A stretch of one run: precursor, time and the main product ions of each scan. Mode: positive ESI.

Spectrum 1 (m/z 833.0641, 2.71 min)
ProductMz = 151.8495; 293.0139; 294.0158; 295.0103; 311.0244; 563.0363; 564.0357; 565.0371; 597.0123
Abund = 11; 999; 148; 106; 37; 133; 28; 28; 16

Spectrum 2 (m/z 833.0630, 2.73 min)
ProductMz = 271.0317; 292.7238; 293.0128; 293.1299; 294.0070; 297.0092; 311.0178; 345.0014; 436.3947; 441.2011; 489.0797; 537.7782; 563.0325; 564.0253; 576.9117; 583.5988; 621.3431; 623.0100; 643.9802; 651.5011; 793.2258; 831.4680
Abund = 153; 50; 999; 73; 73; 54; 58; 80; 69; 54; 54; 50; 334; 67; 52; 69; 58; 52; 56; 65; 58; 67

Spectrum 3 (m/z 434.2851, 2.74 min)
ProductMz = 87.0443; 89.0590; 131.0695; 133.0858; 134.0895; 175.0932; 177.1120; 178.1151; 221.1366; 222.1451; 265.1466; 283.1743; 309.1932; 327.1935; 371.2291; 372.2331; 397.2347; 415.1683; 415.2542; 416.2580; 417.2580; 432.2797
Abund = 15; 312; 15; 377; 18; 15; 194; 39; 52; 12; 14; 18; 38; 17; 37; 15; 14; 10; 999; 220; 62; 255

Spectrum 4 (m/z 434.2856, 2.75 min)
ProductMz = 87.0431; 89.0592; 133.0855; 134.0887; 175.0988; 177.1120; 178.1174; 221.1394; 265.1639; 309.1888; 327.1993; 328.2007; 371.2262; 415.2539; 416.2572; 417.2588; 432.2801; 434.2830
Abund = 18; 341; 393; 32; 12; 201; 29; 51; 29; 26; 38; 10; 36; 999; 227; 62; 302; 14

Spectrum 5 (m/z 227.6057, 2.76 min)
ProductMz = 100.9907; 139.0490; 145.0161; 146.0215; 152.0503; 160.0344; 161.0640; 162.0624; 163.0292; 181.0345; 183.0783; 183.1763; 186.9968; 189.0482; 195.8674; 203.0589; 205.0909; 207.0539; 207.0829; 208.0535; 225.0679; 226.0924
Abund = 55; 312; 142; 44; 73; 48; 732; 55; 110; 51; 475; 67; 60; 124; 48; 46; 999; 429; 87; 55; 133; 48

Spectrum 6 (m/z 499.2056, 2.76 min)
ProductMz = 145.0146; 207.0500; 208.0527; 233.0716; 234.0699; 235.0733; 303.1220; 321.1205; 365.1440; 371.0122; 384.2087; 392.0549; 399.9485; 409.1703; 429.7950; 452.8727; 453.1973; 454.2141; 455.1919; 460.8970; 479.2438; 497.2623
Abund = 84; 141; 82; 169; 132; 68; 107; 132; 79; 93; 70; 96; 73; 183; 68; 121; 999; 79; 82; 84; 152; 87

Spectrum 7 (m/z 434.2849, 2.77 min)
ProductMz = 87.0445; 89.0593; 90.0629; 131.0700; 133.0857; 134.0898; 177.1117; 178.1204; 221.1375; 239.1484; 265.1633; 283.1763; 309.1905; 327.2021; 371.2268; 415.2534; 416.2572; 417.2627; 432.2804; 434.2865
Abund = 28; 360; 29; 15; 419; 22; 167; 14; 80; 11; 38; 13; 17; 26; 50; 999; 229; 40; 273; 16

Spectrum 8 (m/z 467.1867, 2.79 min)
ProductMz = 189.0445; 233.0732; 251.0761; 271.8817; 275.9929; 283.0512; 290.8971; 292.9106; 314.9218; 322.1251; 329.8344; 336.1329; 407.1841; 408.1360; 408.1933; 413.1861; 423.0453; 425.1413; 435.2532; 436.1187; 465.2021; 467.1898
Abund = 53; 56; 145; 51; 63; 46; 56; 49; 61; 78; 53; 70; 75; 58; 49; 58; 68; 46; 61; 65; 487; 999

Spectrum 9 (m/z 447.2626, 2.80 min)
ProductMz = 87.0424; 89.0579; 103.0378; 131.0745; 133.0849; 147.0640; 175.0979; 177.1146; 191.0921; 221.1382; 235.1159; 236.1261; 279.1440; 323.1767; 383.2339; 385.2105; 393.2134; 429.1716; 429.2329; 430.2332; 431.2349; 447.2692
Abund = 73; 148; 194; 48; 278; 93; 42; 231; 57; 53; 148; 50; 56; 92; 36; 43; 135; 35; 999; 205; 48; 121

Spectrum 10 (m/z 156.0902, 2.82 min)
ProductMz = 82.0630; 110.1050; 129.0707; 131.9504; 131.9725; 132.0455; 135.9783; 136.9280; 142.9752; 153.0676; 156.0917
Abund = 44; 44; 82; 95; 46; 82; 52; 49; 87; 71; 999

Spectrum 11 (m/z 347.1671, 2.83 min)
ProductMz = 86.0957; 89.0585; 109.0984; 155.1418; 179.0444; 186.1531; 197.0577; 197.9593; 208.0295; 227.0956; 231.1108; 232.1182; 262.9330; 271.1523; 286.9108; 308.9881; 324.0112; 343.7452; 345.1541; 345.2365; 347.1660
Abund = 80; 88; 77; 71; 57; 106; 63; 54; 66; 54; 74; 108; 63; 57; 60; 66; 120; 123; 66; 111; 999

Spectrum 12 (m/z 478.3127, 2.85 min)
ProductMz = 87.0450; 89.0594; 90.0634; 107.0689; 133.0854; 134.0902; 175.1003; 177.1115; 178.1170; 221.1392; 265.1620; 283.1740; 309.1879; 327.2049; 353.2139; 371.2294; 415.2484; 459.2791; 460.2840; 461.2816; 476.3070; 478.3135
Abund = 39; 490; 26; 20; 493; 33; 26; 245; 31; 93; 27; 18; 34; 23; 18; 27; 41; 999; 313; 46; 485; 41

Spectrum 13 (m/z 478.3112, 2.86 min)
ProductMz = 87.0441; 89.0593; 90.0626; 131.0704; 133.0858; 134.0890; 177.1123; 178.1163; 221.1380; 222.1410; 239.1474; 265.1648; 283.1775; 309.1906; 353.2181; 371.2281; 415.2517; 459.2802; 460.2833; 461.2859; 476.3069; 478.3153
Abund = 15; 284; 14; 19; 346; 16; 219; 27; 74; 13; 12; 40; 12; 21; 19; 26; 36; 999; 242; 48; 563; 31

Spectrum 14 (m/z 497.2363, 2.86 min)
ProductMz = 112.0752; 116.0704; 135.0827; 160.0830; 243.1424; 263.0529; 274.7119; 275.1100; 280.0408; 299.0764; 320.9353; 357.0875; 365.2077; 427.6775; 437.2336; 443.6548; 465.2302; 476.9486; 481.0002; 494.9586; 495.2400; 497.2348
Abund = 21; 21; 20; 14; 18; 19; 28; 20; 21; 17; 20; 18; 19; 17; 18; 20; 14; 18; 22; 18; 483; 999

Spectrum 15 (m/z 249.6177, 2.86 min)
ProductMz = 124.9945; 133.0867; 139.0531; 145.0186; 147.0254; 149.0136; 152.0630; 161.0649; 163.0283; 181.0392; 182.0626; 182.9110; 183.0778; 185.0730; 189.0439; 193.0634; 205.0859; 206.0863; 207.0521; 213.0274; 227.1047; 233.0723
Abund = 66; 176; 135; 491; 84; 87; 78; 194; 395; 87; 84; 102; 144; 81; 165; 69; 102; 105; 353; 87; 999; 368

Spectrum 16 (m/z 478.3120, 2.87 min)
ProductMz = 87.0431; 89.0592; 90.0620; 131.0701; 133.0855; 134.0898; 175.0972; 177.1121; 178.1184; 221.1375; 265.1635; 283.1737; 309.1949; 327.1997; 353.2155; 371.2260; 415.2522; 459.2795; 460.2831; 461.2855; 476.3063; 478.3111
Abund = 20; 309; 16; 14; 373; 17; 13; 186; 15; 81; 42; 13; 21; 20; 16; 20; 38; 999; 252; 67; 562; 31

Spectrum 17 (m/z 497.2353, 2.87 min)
ProductMz = 437.2378; 438.2422; 495.2415; 497.2407
Abund = 105; 24; 999; 275

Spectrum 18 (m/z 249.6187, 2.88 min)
ProductMz = 112.9971; 121.0762; 124.0922; 139.0534; 147.1179; 159.0303; 161.0652; 163.0255; 167.9852; 176.0369; 181.0401; 183.0764; 189.0442; 191.0314; 195.1382; 204.0496; 205.0929; 207.0529; 215.0233; 225.9302; 227.1048; 233.0677
Abund = 103; 192; 83; 77; 65; 77; 302; 130; 62; 92; 53; 508; 248; 59; 71; 68; 316; 275; 62; 80; 999; 293

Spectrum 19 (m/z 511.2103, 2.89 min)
ProductMz = 141.0010; 164.0707; 195.9535; 239.1212; 255.1015; 281.1534; 303.0517; 303.1103; 307.0526; 329.8279; 370.8506; 393.2220; 395.9702; 400.8859; 423.1661; 424.9856; 439.2253; 471.9916; 479.4985; 509.1846; 509.2211; 511.2105
Abund = 64; 94; 72; 66; 66; 97; 86; 69; 116; 102; 64; 69; 72; 64; 64; 66; 91; 86; 136; 125; 999; 648

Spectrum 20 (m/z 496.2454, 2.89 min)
ProductMz = 319.1295; 437.2342; 438.2398; 438.5052; 439.2490; 451.2171; 493.1728; 496.2450
Abund = 26; 599; 62; 29; 49; 31; 26; 999

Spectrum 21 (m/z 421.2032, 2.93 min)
ProductMz = 120.0806; 135.0139; 170.9014; 187.9826; 241.0855; 241.2338; 260.8969; 285.0346; 285.0985; 293.0869; 313.0182; 313.2253; 317.1398; 337.2206; 350.0697; 373.0832; 378.0670; 380.8524; 386.1695; 399.9454; 419.1183; 421.2036
Abund = 75; 63; 69; 69; 91; 61; 55; 72; 91; 88; 52; 61; 72; 63; 119; 75; 63; 61; 58; 80; 63; 999

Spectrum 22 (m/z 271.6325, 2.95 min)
ProductMz = 89.0599; 126.0679; 145.0161; 156.0083; 161.0035; 161.0663; 163.0254; 164.0302; 164.8404; 183.0755; 188.1088; 191.0433; 196.0809; 205.0936; 207.0530; 218.0996; 227.1012; 233.0694; 249.1155; 251.0798; 251.1184; 269.9672
Abund = 71; 60; 217; 64; 66; 111; 270; 69; 91; 197; 64; 62; 73; 193; 73; 144; 78; 246; 999; 321; 82; 102

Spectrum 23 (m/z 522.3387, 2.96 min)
ProductMz = 87.0437; 89.0592; 90.0630; 131.0705; 133.0856; 134.0899; 175.0982; 177.1117; 178.1164; 221.1379; 265.1631; 283.1735; 309.1908; 397.2438; 415.2523; 459.2785; 460.2841; 503.3059; 504.3095; 505.3108; 520.3327; 522.3387
Abund = 21; 306; 16; 22; 352; 29; 16; 205; 19; 47; 45; 13; 30; 13; 23; 42; 14; 999; 255; 49; 920; 52

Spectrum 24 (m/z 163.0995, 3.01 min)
ProductMz = 80.0495; 107.0683; 116.0626; 116.9690; 122.0480; 122.0991; 135.0985; 137.0572; 138.9869; 139.9801; 151.0720; 152.8880; 160.0725; 163.0978
Abund = 73; 85; 100; 119; 125; 113; 49; 119; 82; 76; 116; 61; 70; 999

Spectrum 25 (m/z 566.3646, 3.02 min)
ProductMz = 87.0441; 89.0594; 90.0630; 133.0856; 134.0903; 177.1116; 178.1154; 221.1373; 265.1635; 353.2163; 397.2400; 459.2784; 503.3044; 547.3322; 548.3378; 549.3384; 564.3588; 566.3658
Abund = 18; 221; 12; 249; 14; 117; 14; 43; 25; 12; 13; 15; 17; 639; 172; 31; 999; 62

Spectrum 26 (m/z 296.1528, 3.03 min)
ProductMz = 89.0617; 132.0531; 133.0535; 145.0165; 175.1233; 189.0449; 193.0390; 193.0650; 207.0555; 214.9157; 219.0744; 219.1005; 225.7974; 236.8959; 251.0749; 260.1373; 265.1088; 272.1108; 294.1463; 296.1521
Abund = 54; 74; 49; 40; 38; 74; 34; 34; 31; 31; 47; 38; 43; 32; 31; 40; 26; 80; 247; 999

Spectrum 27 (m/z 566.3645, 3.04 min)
ProductMz = 87.0437; 89.0594; 90.0633; 131.0712; 133.0856; 134.0892; 177.1119; 221.1388; 265.1620; 309.1904; 353.2174; 459.2869; 503.3054; 547.3333; 548.3351; 549.3375; 564.3593; 566.3613
Abund = 20; 199; 10; 12; 246; 21; 136; 45; 29; 17; 18; 13; 18; 692; 161; 38; 999; 52

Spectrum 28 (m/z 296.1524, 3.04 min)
ProductMz = 89.0597; 114.9486; 124.9878; 133.0386; 167.0245; 187.0080; 189.0334; 221.1921; 235.8685; 236.9473; 243.0933; 249.1080; 250.1187; 253.1080; 254.0780; 257.2505; 272.1330; 277.0713; 277.0977; 291.1296; 294.1440; 296.1534
Abund = 222; 79; 92; 79; 114; 117; 79; 67; 67; 63; 82; 82; 79; 82; 124; 95; 86; 51; 101; 70; 165; 999

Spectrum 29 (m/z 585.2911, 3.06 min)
ProductMz = 525.2892; 526.2944; 583.2932; 585.2941
Abund = 129; 37; 999; 156

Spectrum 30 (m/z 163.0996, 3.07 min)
ProductMz = 81.0704; 82.0641; 110.1053; 115.0448; 116.9543; 127.0121; 131.0648; 137.1175; 139.9794; 149.0598; 158.0527; 159.0666; 160.0746; 163.0983
Abund = 66; 38; 64; 64; 42; 70; 40; 51; 76; 47; 42; 47; 125; 999

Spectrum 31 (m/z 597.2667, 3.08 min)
ProductMz = 131.0736; 133.0821; 145.0838; 175.0916; 287.1590; 339.1991; 343.1092; 445.2026; 459.2856; 471.1920; 488.9258; 491.2584; 539.2767; 543.0110; 573.5745; 576.2239; 583.7887; 584.7360; 594.3082; 594.3730; 595.3910; 597.2689
Abund = 82; 101; 86; 82; 82; 86; 86; 95; 82; 82; 89; 86; 187; 98; 105; 101; 133; 98; 178; 422; 260; 999

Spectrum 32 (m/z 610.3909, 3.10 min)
ProductMz = 87.0437; 89.0592; 90.0619; 133.0855; 134.0887; 177.1116; 178.1173; 221.1385; 265.1649; 309.1924; 547.3304; 591.3597; 592.3609; 593.3640; 608.3856; 610.3920
Abund = 21; 194; 12; 188; 10; 104; 15; 29; 16; 19; 13; 436; 112; 34; 999; 63

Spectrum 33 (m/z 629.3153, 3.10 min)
ProductMz = 100.9467; 178.9988; 208.9191; 300.0419; 356.0709; 373.1795; 412.2382; 424.9231; 438.9762; 439.1174; 452.1637; 525.2503; 534.0059; 553.7564; 553.7863; 586.8383; 592.9101; 593.2831; 602.2896; 627.2335; 627.3188; 629.3145
Abund = 15; 16; 21; 21; 16; 18; 25; 26; 19; 25; 18; 17; 20; 22; 18; 30; 18; 18; 28; 16; 176; 999

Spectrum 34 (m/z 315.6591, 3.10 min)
ProductMz = 89.0587; 100.8948; 118.0308; 133.0847; 134.0875; 144.0743; 145.0224; 174.0755; 183.0770; 189.0414; 207.0548; 210.1149; 218.1024; 227.1003; 233.0689; 249.1217; 251.0818; 271.1333; 277.0941; 293.1461; 307.1743; 315.6611
Abund = 282; 89; 80; 106; 80; 168; 142; 75; 111; 144; 142; 72; 113; 92; 268; 96; 150; 104; 108; 313; 121; 999

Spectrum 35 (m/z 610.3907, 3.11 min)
ProductMz = 87.0436; 89.0593; 133.0857; 134.0889; 177.1117; 221.1364; 265.1681; 309.1898; 353.2157; 547.3342; 591.3591; 592.3619; 593.3688; 608.3857; 610.3895
Abund = 16; 182; 198; 12; 103; 28; 13; 16; 15; 10; 512; 111; 38; 999; 80

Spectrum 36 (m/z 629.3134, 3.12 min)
ProductMz = 156.0621; 188.0173; 227.1133; 240.1164; 305.0843; 319.1487; 332.1581; 341.0437; 437.0551; 475.2361; 501.2250; 525.3076; 568.2057; 569.3098; 570.3152; 570.3688; 571.3237; 613.0010; 627.0953; 627.1859; 627.3182; 629.3163
Abund = 17; 24; 21; 19; 20; 20; 23; 15; 19; 24; 16; 23; 20; 120; 42; 20; 16; 17; 22; 18; 999; 886

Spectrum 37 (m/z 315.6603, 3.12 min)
ProductMz = 87.0447; 89.0607; 133.0855; 144.0785; 153.0540; 157.0181; 166.0893; 174.0684; 177.1074; 189.0418; 196.0897; 205.0891; 207.0525; 210.1158; 218.1010; 219.0849; 225.0696; 240.1081; 277.1055; 278.1062; 293.1431; 303.0972
Abund = 136; 357; 255; 170; 136; 166; 217; 310; 149; 400; 144; 157; 128; 196; 136; 119; 119; 174; 259; 149; 999; 187

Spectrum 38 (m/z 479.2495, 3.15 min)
ProductMz = 96.9600; 129.0549; 133.0842; 139.0481; 151.0126; 211.0268; 256.0968; 267.1747; 278.9840; 291.9072; 323.0903; 385.1472; 406.2103; 412.1160; 417.2454; 419.2383; 459.3028; 471.2214; 476.2993; 476.7001; 477.2097; 479.2437
Abund = 64; 74; 82; 69; 112; 61; 85; 53; 69; 56; 64; 61; 64; 66; 69; 56; 96; 53; 66; 88; 53; 999

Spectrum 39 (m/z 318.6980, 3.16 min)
ProductMz = 80.0543; 89.0595; 90.0623; 91.0565; 93.0704; 102.0669; 107.0724; 111.0738; 124.0810; 131.0660; 133.0850; 134.0855; 146.0934; 155.0996; 175.0951; 177.1118; 189.0920; 190.9585; 209.1277; 217.0866; 239.2502; 265.1634
Abund = 163; 999; 68; 35; 27; 235; 42; 70; 256; 50; 883; 26; 117; 344; 23; 423; 23; 24; 23; 24; 32; 23

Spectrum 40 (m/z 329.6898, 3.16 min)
ProductMz = 89.0584; 133.0849; 144.0772; 166.0395; 166.0900; 177.1121; 178.1155; 184.0957; 188.1021; 210.1201; 211.1200; 221.1365; 232.1222; 233.0712; 263.1074; 265.1507; 270.0490; 287.1266; 295.1705; 309.0450; 314.1783; 327.6513
Abund = 999; 500; 441; 108; 798; 420; 71; 76; 387; 91; 143; 108; 63; 65; 78; 76; 102; 69; 84; 65; 80; 82

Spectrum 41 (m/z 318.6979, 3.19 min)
ProductMz = 87.0423; 89.0589; 90.0635; 102.0677; 124.0815; 133.0847; 134.0858; 142.0898; 146.0921; 155.1011; 168.1086; 177.1141; 203.0678; 221.1325; 226.2140; 240.1695; 248.9732; 257.0123; 265.1468; 294.0014; 306.1543; 310.2082
Abund = 57; 999; 49; 202; 236; 750; 95; 57; 68; 173; 131; 481; 49; 99; 42; 46; 65; 63; 65; 42; 51; 44

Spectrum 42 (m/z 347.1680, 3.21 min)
ProductMz = 132.9564; 133.1042; 138.0943; 160.9881; 201.9814; 209.1091; 217.0766; 227.2066; 246.9193; 256.8870; 267.1911; 277.0903; 283.1773; 304.1359; 317.0059; 336.0931; 347.1655
Abund = 101; 61; 81; 57; 111; 111; 81; 115; 71; 91; 71; 67; 101; 108; 98; 74; 999

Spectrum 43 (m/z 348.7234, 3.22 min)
ProductMz = 80.0540; 89.0595; 102.0702; 131.0244; 133.0849; 143.1004; 144.0753; 155.0964; 156.1062; 166.0922; 175.0962; 177.1141; 178.1157; 188.1010; 221.1406; 243.1155; 256.8934; 283.1765; 318.1950; 325.0710; 340.2104; 347.1703
Abund = 188; 999; 111; 65; 700; 54; 56; 201; 65; 182; 71; 393; 54; 180; 111; 59; 61; 105; 77; 56; 272; 115

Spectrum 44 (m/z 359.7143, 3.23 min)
ProductMz = 89.0601; 133.0868; 144.0770; 145.0171; 166.0900; 177.1138; 188.1018; 199.1294; 207.0518; 210.1164; 218.0965; 221.1379; 232.1289; 254.1448; 276.1560; 277.0951; 329.1848; 337.1675; 340.2072; 340.6966; 351.2012; 351.7030
Abund = 999; 648; 421; 54; 622; 220; 509; 102; 56; 356; 57; 160; 83; 160; 97; 58; 86; 88; 63; 93; 539; 151

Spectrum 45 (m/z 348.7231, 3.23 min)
ProductMz = 80.0547; 89.0602; 102.0662; 124.0800; 126.9132; 133.0846; 134.0907; 142.0910; 144.0764; 146.0945; 155.0996; 156.1037; 166.0818; 168.1057; 177.1127; 199.1228; 221.1393; 243.1490; 268.0001; 283.1747; 340.2026; 341.2205
Abund = 41; 999; 117; 212; 51; 824; 45; 73; 102; 68; 254; 45; 55; 62; 495; 105; 172; 126; 43; 45; 192; 62

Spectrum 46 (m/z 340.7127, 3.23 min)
ProductMz = 80.0541; 87.0458; 89.0594; 101.0928; 102.0664; 107.0719; 111.0716; 116.0839; 117.0897; 124.0811; 133.0851; 134.0889; 146.0923; 151.0943; 155.0997; 177.1122; 199.1222; 221.1407; 285.0800; 288.0464; 316.3819; 327.2034
Abund = 221; 106; 999; 39; 214; 44; 78; 30; 30; 123; 712; 55; 214; 38; 210; 442; 40; 108; 31; 27; 33; 36

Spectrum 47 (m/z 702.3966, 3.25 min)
ProductMz = 216.0657; 236.2103; 251.0602; 293.1163; 408.9998; 452.9499; 486.8506; 537.7349; 553.4429; 577.1507; 592.0017; 614.9309; 644.0099; 698.4365; 699.4368; 700.2967; 702.3975
Abund = 19; 16; 16; 25; 18; 18; 18; 18; 16; 26; 20; 18; 44; 23; 18; 17; 999

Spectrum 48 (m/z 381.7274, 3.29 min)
ProductMz = 89.0592; 103.0372; 125.0349; 133.0856; 134.0862; 144.0777; 151.0954; 166.0909; 177.1127; 188.1029; 207.0568; 210.1176; 221.1421; 232.1309; 251.0791; 254.1432; 277.0930; 298.1729; 340.7194; 359.1831; 373.2126; 373.7187
Abund = 999; 64; 48; 491; 58; 297; 48; 323; 273; 467; 61; 217; 112; 153; 47; 199; 57; 47; 48; 109; 403; 117

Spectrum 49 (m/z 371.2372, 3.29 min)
ProductMz = 80.0520; 89.0592; 90.0637; 124.0819; 133.0850; 134.0870; 144.0750; 146.0943; 155.0985; 166.0928; 168.1026; 177.1110; 188.1065; 199.1256; 210.1100; 221.1370; 233.0747; 239.1233; 243.1530; 283.1730; 362.2115; 362.7338
Abund = 45; 888; 115; 107; 999; 55; 157; 74; 128; 128; 46; 462; 105; 160; 71; 210; 48; 43; 97; 52; 59; 74

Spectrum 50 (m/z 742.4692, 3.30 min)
ProductMz = 87.0451; 89.0601; 133.0856; 177.1115; 206.1534; 221.1347; 265.1616; 311.2101; 428.0547; 619.6713; 622.0073; 622.0489; 634.0776; 635.3643; 723.3279; 723.4313; 724.4453; 725.4343; 739.3531; 740.1240; 740.4659; 742.4726
Abund = 42; 228; 326; 174; 23; 17; 25; 32; 17; 18; 16; 27; 17; 18; 18; 139; 58; 36; 27; 25; 999; 80

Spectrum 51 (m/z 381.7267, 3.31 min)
ProductMz = 89.0591; 133.0851; 134.0876; 144.0786; 166.0898; 177.1113; 178.1166; 188.1025; 210.1149; 217.1055; 219.1308; 232.1324; 233.0670; 254.1467; 351.2013; 359.1833; 362.2198; 362.7263; 363.7257; 373.2163; 374.2153; 375.1980
Abund = 999; 765; 112; 406; 663; 536; 87; 371; 284; 105; 103; 401; 142; 145; 142; 92; 90; 103; 89; 523; 137; 80

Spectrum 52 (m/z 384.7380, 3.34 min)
ProductMz = 80.0538; 89.0590; 90.0662; 91.0211; 102.0674; 109.1070; 111.0748; 124.0804; 131.0692; 133.0847; 146.0852; 155.0986; 162.9773; 177.1134; 178.1178; 182.0731; 199.1275; 219.1233; 221.1377; 265.1608; 351.2089; 383.1773
Abund = 167; 926; 39; 37; 242; 42; 44; 246; 38; 999; 58; 257; 42; 220; 66; 44; 88; 82; 138; 41; 74; 45

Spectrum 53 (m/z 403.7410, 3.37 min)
ProductMz = 89.0581; 99.9878; 133.0880; 144.0788; 151.0525; 166.0917; 177.1129; 178.1208; 188.1030; 210.1144; 221.1418; 232.1286; 254.1445; 276.1572; 277.0953; 337.6758; 347.1668; 384.2355; 395.2234; 395.7338; 396.2433; 397.2423
Abund = 999; 103; 337; 376; 111; 353; 420; 159; 256; 225; 206; 198; 170; 122; 117; 103; 142; 145; 300; 217; 114; 120

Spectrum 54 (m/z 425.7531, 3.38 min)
ProductMz = 87.0424; 89.0609; 133.0856; 134.0879; 135.0963; 144.0717; 166.0904; 177.1096; 188.1057; 199.1209; 203.0618; 210.1141; 232.1237; 254.1432; 310.1859; 327.1774; 347.1663; 353.7296; 393.3713; 406.2472; 417.2384; 418.2435
Abund = 119; 200; 999; 115; 74; 104; 72; 242; 225; 89; 81; 255; 200; 113; 79; 79; 77; 79; 85; 200; 325; 104

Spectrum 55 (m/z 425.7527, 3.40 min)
ProductMz = 89.0598; 124.0816; 133.0855; 155.0969; 166.0899; 177.1130; 188.1004; 199.1258; 207.0578; 210.1179; 221.1364; 232.1325; 243.1573; 254.1609; 254.1843; 276.1601; 347.1724; 402.8954; 406.2431; 415.2598; 417.2417; 417.7414
Abund = 999; 124; 915; 119; 462; 618; 105; 246; 154; 432; 267; 281; 121; 154; 119; 194; 167; 103; 208; 176; 902; 105

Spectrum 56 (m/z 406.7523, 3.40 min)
ProductMz = 80.0537; 87.0411; 89.0591; 90.0635; 102.0671; 124.0817; 133.0850; 142.0933; 149.0262; 154.9208; 155.0970; 164.1056; 175.1026; 177.1122; 178.1152; 195.1275; 199.1295; 200.0948; 221.1364; 265.0743; 340.0809; 393.2067
Abund = 119; 67; 999; 124; 306; 132; 641; 73; 57; 92; 188; 61; 96; 566; 144; 59; 180; 67; 126; 107; 63; 65

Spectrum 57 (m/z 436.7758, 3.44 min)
ProductMz = 80.0545; 87.0458; 89.0594; 102.0690; 124.0782; 133.0852; 134.0872; 144.0773; 155.0987; 166.0885; 175.1006; 177.1111; 188.1062; 199.1262; 210.1164; 221.1403; 243.1547; 283.1790; 309.2035; 384.2314; 428.2588; 435.2200
Abund = 86; 100; 568; 187; 115; 999; 84; 221; 319; 308; 84; 480; 183; 173; 94; 192; 230; 78; 89; 109; 78; 413

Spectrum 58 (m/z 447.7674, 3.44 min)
ProductMz = 89.0587; 102.0684; 133.0851; 134.0941; 144.0795; 166.0619; 166.0927; 177.1128; 188.1029; 210.1138; 221.1388; 232.1295; 254.1452; 265.1641; 277.0981; 397.2448; 428.2668; 429.2725; 437.7751; 439.2589; 439.7616; 440.7755
Abund = 999; 139; 738; 109; 338; 101; 253; 216; 437; 362; 394; 195; 298; 184; 117; 96; 304; 99; 123; 370; 408; 99

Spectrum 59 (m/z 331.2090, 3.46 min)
ProductMz = 91.0518; 118.0844; 121.0076; 127.0783; 137.0088; 149.0538; 169.1116; 194.9364; 199.0515; 227.2016; 237.1113; 241.1128; 255.0686; 263.0558; 265.0776; 272.1778; 276.2152; 286.0806; 309.2028; 329.1465; 329.2006; 331.2082
Abund = 26; 24; 20; 32; 27; 29; 22; 23; 29; 35; 38; 35; 21; 28; 21; 22; 32; 28; 28; 25; 155; 999

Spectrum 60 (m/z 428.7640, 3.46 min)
ProductMz = 80.0506; 87.0450; 89.0410; 89.0578; 90.0625; 101.8779; 102.0978; 124.0812; 133.0869; 134.0921; 153.0214; 155.0994; 168.0459; 173.0800; 177.1101; 185.0922; 185.8968; 199.1278; 221.1373; 239.1551; 323.2125; 355.1768
Abund = 124; 83; 72; 391; 78; 89; 75; 173; 999; 127; 81; 167; 75; 153; 273; 86; 104; 107; 144; 72; 86; 83

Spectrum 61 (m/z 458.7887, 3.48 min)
ProductMz = 87.0423; 89.0594; 102.0663; 117.1403; 133.0856; 144.0780; 155.0995; 166.0908; 177.1124; 188.1061; 199.1261; 210.1167; 221.1408; 243.1554; 265.1652; 287.1808; 309.1973; 371.1000; 384.2411; 450.2747; 457.2318; 458.7949
Abund = 82; 958; 107; 61; 999; 179; 134; 214; 416; 169; 274; 127; 218; 126; 82; 52; 83; 49; 53; 114; 320; 55

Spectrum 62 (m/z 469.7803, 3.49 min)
ProductMz = 89.0606; 133.0845; 166.0894; 174.0730; 175.0963; 177.1136; 188.1016; 196.0831; 210.1169; 232.1278; 236.8169; 240.1123; 254.1512; 275.0975; 276.1486; 295.6891; 384.7325; 417.2396; 450.2699; 458.7937; 461.2686; 461.7757
Abund = 849; 999; 364; 170; 218; 592; 456; 155; 946; 417; 228; 160; 179; 165; 160; 150; 165; 218; 228; 340; 461; 233

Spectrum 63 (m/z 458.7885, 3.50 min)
ProductMz = 87.0405; 88.9808; 89.0588; 103.0399; 131.0672; 133.0845; 134.0884; 144.0776; 146.0879; 155.1004; 166.0916; 177.1126; 188.1040; 199.1257; 210.1190; 221.1363; 232.1292; 261.1283; 265.1620; 428.2546; 450.7896; 457.2370
Abund = 120; 118; 961; 247; 130; 999; 113; 382; 144; 309; 349; 742; 189; 261; 243; 221; 309; 104; 155; 125; 132; 309

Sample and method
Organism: Homo sapiens
MS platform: maXis
Preparation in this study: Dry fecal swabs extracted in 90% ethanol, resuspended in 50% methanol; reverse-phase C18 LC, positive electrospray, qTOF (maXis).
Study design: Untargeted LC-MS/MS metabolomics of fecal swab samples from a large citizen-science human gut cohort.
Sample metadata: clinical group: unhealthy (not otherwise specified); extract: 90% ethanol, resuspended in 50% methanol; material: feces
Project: AmericanGut3K dataset
